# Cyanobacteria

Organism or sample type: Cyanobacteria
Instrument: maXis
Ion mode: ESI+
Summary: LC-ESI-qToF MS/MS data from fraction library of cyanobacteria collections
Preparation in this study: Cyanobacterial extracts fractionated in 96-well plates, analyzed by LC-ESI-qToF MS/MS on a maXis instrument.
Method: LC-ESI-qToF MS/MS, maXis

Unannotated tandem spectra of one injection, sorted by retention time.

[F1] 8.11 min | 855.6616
1) 441.327|0.04
2) 440.319|0.29
3) 439.317|1.00

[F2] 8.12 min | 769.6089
1) 535.193|0.07
2) 440.323|0.19
3) 439.317|0.46
4) 439.265|0.07
5) 383.313|0.12
6) 357.206|0.07
7) 355.278|0.07
8) 354.266|0.35
9) 353.263|1.00
10) 288.932|0.07

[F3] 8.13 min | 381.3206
1) 379.302|0.11
2) 364.307|0.68
3) 363.304|1.00
4) 361.287|0.14
5) 250.170|0.18
6) 235.147|0.18
7) 223.147|0.23
8) 215.139|0.13
9) 175.106|0.12
10) 147.115|0.09

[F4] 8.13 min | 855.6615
1) 855.650|0.13
2) 640.341|0.06
3) 480.353|0.09
4) 457.324|0.06
5) 441.315|0.06
6) 440.322|0.27
7) 439.315|1.00
8) 373.212|0.06
9) 235.068|0.06
10) 110.038|0.06

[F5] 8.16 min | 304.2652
1) 302.211|0.68
2) 290.334|0.86
3) 258.881|0.72
4) 250.171|0.86
5) 181.021|1.00
6) 176.111|0.78
7) 162.045|0.90
8) 140.049|0.86
9) 129.872|0.92
10) 111.041|0.64

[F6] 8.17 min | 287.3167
1) 285.225|1.00
2) 269.188|0.73
3) 254.147|0.79
4) 235.150|0.69
5) 228.144|0.69
6) 224.962|0.69
7) 208.121|0.76
8) 182.104|0.87
9) 175.982|0.84
10) 144.907|0.68

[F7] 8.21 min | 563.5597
1) 305.258|0.07
2) 284.283|0.06
3) 283.280|0.32
4) 282.277|1.00
5) 265.252|0.13
6) 247.241|0.08
7) 156.132|0.05
8) 125.094|0.05
9) 111.133|0.06
10) 111.077|0.09

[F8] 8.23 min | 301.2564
1) 299.122|0.66
2) 280.182|0.85
3) 269.704|0.79
4) 266.162|1.00
5) 260.937|0.90
6) 258.276|0.64
7) 229.071|0.64
8) 215.139|0.82
9) 139.012|0.68
10) 97.101|0.77

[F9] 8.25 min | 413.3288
1) 397.308|0.50
2) 379.288|0.30
3) 377.318|0.50
4) 376.318|0.46
5) 304.258|1.00
6) 215.176|0.33
7) 207.097|0.55
8) 205.120|0.31
9) 186.096|0.33
10) 134.105|0.31

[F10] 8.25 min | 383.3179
1) 381.338|0.31
2) 364.300|0.34
3) 363.299|0.53
4) 342.653|0.34
5) 329.210|0.36
6) 305.262|0.31
7) 304.263|1.00
8) 236.162|0.32
9) 225.162|0.29
10) 101.001|0.29

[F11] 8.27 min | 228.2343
1) 221.148|0.63
2) 210.153|0.89
3) 205.959|0.64
4) 188.113|0.71
5) 188.083|0.77
6) 186.955|0.77
7) 168.176|0.63
8) 128.948|1.00
9) 111.111|0.67
10) 111.078|0.67

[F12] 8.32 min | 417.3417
1) 400.327|0.31
2) 399.324|1.00
3) 382.314|0.12
4) 381.312|0.60
5) 372.323|0.11
6) 371.324|0.14
7) 353.320|0.33
8) 353.285|0.12
9) 191.104|0.24
10) 173.095|0.14
